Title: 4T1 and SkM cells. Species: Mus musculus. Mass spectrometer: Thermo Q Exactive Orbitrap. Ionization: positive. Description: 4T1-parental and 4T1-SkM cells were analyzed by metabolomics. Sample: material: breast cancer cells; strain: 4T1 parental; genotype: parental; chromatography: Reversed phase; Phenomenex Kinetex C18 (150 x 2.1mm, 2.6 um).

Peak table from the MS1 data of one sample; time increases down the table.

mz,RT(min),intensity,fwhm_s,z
426.829,0.64,2.2e5,1,-
422.787,0.64,1.7e5,2,-
486.785,0.64,1.2e5,1,-
348.079,0.64,4.2e5,1,-
358.843,0.64,3.2e5,1,-
246.867,0.64,3.2e5,2,-
346.862,0.64,2.1e5,1,-
360.840,0.64,1.6e5,1,-
408.769,0.65,3.6e5,1,-
348.814,0.65,3.3e5,1,-
304.826,0.65,3.3e5,2,-
468.745,0.65,2.6e5,1,-
534.735,0.65,2.6e5,1,-
270.891,0.65,2.5e5,2,-
480.746,0.65,1.2e5,4,-
195.099,0.65,1.1e5,4,-
660.658,0.65,8.0e4,4,-
456.699,0.66,3.7e5,1,-
112.896,0.66,3.4e5,2,-
298.818,0.66,3.4e5,3,-
614.601,0.66,3.1e5,1,-
522.710,0.66,3.1e5,1,-
582.665,0.66,3.0e5,1,-
512.707,0.66,2.9e5,2,-
554.647,0.66,2.9e5,1,-
674.556,0.66,2.8e5,1,-
414.735,0.66,2.7e5,2,-
526.704,0.66,2.5e5,1,-
240.859,0.66,2.1e5,3,-
412.738,0.66,2.0e5,2,-
128.068,0.66,1.6e5,2,-
580.669,0.66,1.6e5,2,-
386.808,0.66,1.3e5,2,-
714.579,0.66,1.3e5,1,-
65.019,0.66,1.3e5,3,-
596.664,0.66,1.3e5,2,-
598.660,0.66,1.1e5,2,-
538.705,0.66,1.1e5,2,-
482.742,0.66,1.0e5,3,-
228.037,0.66,9.5e4,2,-
